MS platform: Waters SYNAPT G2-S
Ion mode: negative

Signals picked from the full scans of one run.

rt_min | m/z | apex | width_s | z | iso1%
8.20 | 247.136 | 6.4e2 | 11 | - | -
8.20 | 497.290 | 5.9e2 | 15 | - | -
8.20 | 819.491 | 4.2e2 | 16 | - | -
8.20 | 114.934 | 4.1e2 | 13 | - | -
8.20 | 277.107 | 3.7e2 | 12 | - | -
8.20 | 345.171 | 3.7e2 | 7 | - | -
8.22 | 371.156 | 2.6e3 | 82 | - | -
8.22 | 679.228 | 2.5e3 | 4 | 1 | 29
8.22 | 338.122 | 2.0e3 | 3 | - | -
8.22 | 699.336 | 1.6e3 | 3 | - | -
8.22 | 545.262 | 1.3e3 | 6 | - | -
8.22 | 363.289 | 9.0e2 | 6 | - | -
8.22 | 806.581 | 4.6e2 | 19 | - | -
8.22 | 904.521 | 4.4e2 | 7 | - | -
8.22 | 565.332 | 4.1e2 | 15 | - | -
8.24 | 329.152 | 1.4e3 | 8 | - | -
8.24 | 605.224 | 1.1e3 | 10 | - | -
8.24 | 191.108 | 9.1e2 | 6 | - | -
8.24 | 533.225 | 7.5e2 | 7 | - | -
8.24 | 673.211 | 5.0e2 | 8 | - | -
8.24 | 394.141 | 3.3e2 | 7 | - | -
8.27 | 836.528 | 9.5e2 | 17 | - | -
8.27 | 931.520 | 8.5e2 | 7 | - | -
8.27 | 559.220 | 6.5e2 | 6 | - | -
8.28 | 492.257 | 3.5e3 | 6 | - | -
8.28 | 930.544 | 2.7e3 | 6 | 1 | 71
8.28 | 977.463 | 2.7e3 | 6 | - | -
8.28 | 389.269 | 2.6e3 | 5 | - | -
8.28 | 1109.840 | 2.0e3 | 5 | 1 | 61
8.28 | 1111.855 | 1.8e3 | 6 | - | -
8.28 | 1188.837 | 1.7e3 | 5 | - | -
8.28 | 1190.849 | 1.6e3 | 6 | - | -
8.28 | 1166.847 | 1.5e3 | 5 | - | -
8.28 | 954.545 | 1.5e3 | 5 | 1 | 47
8.28 | 408.006 | 1.3e3 | 6 | - | -
8.28 | 999.448 | 1.1e3 | 5 | - | -
8.28 | 319.195 | 5.3e2 | 36 | - | -
8.30 | 450.261 | 1.5e3 | 44 | - | -
8.30 | 1164.835 | 1.4e3 | 6 | - | -
8.30 | 519.293 | 1.3e3 | 6 | - | -
8.30 | 683.252 | 7.2e2 | 8 | - | -
8.30 | 788.521 | 6.1e2 | 23 | - | -
8.32 | 283.137 | 1.8e3 | 11 | - | -
8.32 | 615.183 | 1.4e3 | 8 | - | -
8.32 | 537.237 | 1.3e3 | 10 | - | -
8.32 | 637.166 | 1.1e3 | 8 | - | -
8.32 | 313.157 | 5.6e2 | 8 | - | -
8.32 | 492.236 | 5.4e2 | 8 | - | -
8.34 | 339.074 | 2.3e3 | 4 | - | -
8.34 | 130.967 | 9.0e2 | 25 | - | -
8.34 | 566.248 | 7.3e2 | 14 | - | -
8.35 | 795.574 | 1.3e3 | 13 | - | -
8.35 | 407.154 | 1.3e3 | 62 | - | -
8.35 | 593.268 | 1.2e3 | 31 | - | -
8.35 | 247.135 | 6.0e2 | 15 | - | -
8.37 | 918.572 | 2.3e3 | 3 | - | -
8.37 | 953.524 | 1.8e3 | 5 | - | -
8.37 | 304.236 | 8.0e2 | 25 | - | -
8.37 | 540.273 | 7.9e2 | 11 | - | -
8.37 | 509.287 | 6.1e2 | 21 | - | -
8.37 | 389.196 | 6.1e2 | 4 | - | -
8.37 | 530.315 | 6.0e2 | 24 | - | -
8.37 | 874.559 | 3.9e2 | 9 | - | -
8.39 | 603.215 | 2.2e3 | 4 | - | -
8.39 | 877.571 | 1.4e3 | 5 | - | -
8.39 | 597.302 | 9.7e2 | 14 | - | -
8.39 | 312.633 | 5.6e2 | 25 | - | -
8.39 | 799.384 | 3.7e2 | 9 | - | -
8.40 | 645.326 | 1.8e3 | 5 | - | -
8.40 | 193.085 | 1.0e3 | 8 | - | -
8.40 | 149.061 | 8.6e2 | 5 | - | -
8.40 | 528.108 | 8.5e2 | 8 | - | -
8.40 | 185.576 | 6.4e2 | 94 | - | -
8.40 | 881.514 | 5.1e2 | 17 | - | -
8.40 | 757.377 | 5.1e2 | 15 | - | -
8.42 | 455.240 | 2.1e3 | 5 | - | -
8.42 | 807.496 | 1.6e3 | 31 | - | -
8.42 | 471.310 | 1.2e3 | 5 | - | -
8.42 | 721.374 | 1.1e3 | 6 | - | -
8.42 | 508.267 | 9.3e2 | 12 | - | -
8.42 | 326.141 | 8.9e2 | 5 | - | -
8.42 | 901.500 | 6.8e2 | 7 | - | -
8.42 | 819.489 | 6.7e2 | 7 | - | -
8.42 | 715.329 | 6.6e2 | 21 | - | -
8.45 | 401.194 | 3.1e3 | 7 | - | -
8.45 | 261.114 | 3.0e3 | 6 | - | -
8.45 | 199.091 | 2.7e3 | 69 | - | -
8.45 | 271.207 | 2.5e3 | 5 | - | -
8.45 | 353.233 | 1.6e3 | 6 | - | -
8.45 | 636.253 | 1.2e3 | 11 | - | -
8.45 | 248.961 | 1.1e3 | 13 | - | -
8.45 | 596.321 | 1.0e3 | 11 | - | -
8.45 | 316.947 | 8.2e2 | 19 | - | -
8.45 | 640.194 | 8.1e2 | 46 | - | -
8.45 | 421.169 | 7.2e2 | 54 | - | -
8.45 | 876.497 | 7.1e2 | 13 | - | -
8.45 | 704.234 | 6.9e2 | 11 | - | -
8.45 | 900.580 | 6.5e2 | 18 | - | -
8.45 | 423.287 | 4.9e2 | 25 | - | -
8.45 | 242.944 | 4.8e2 | 8 | - | -
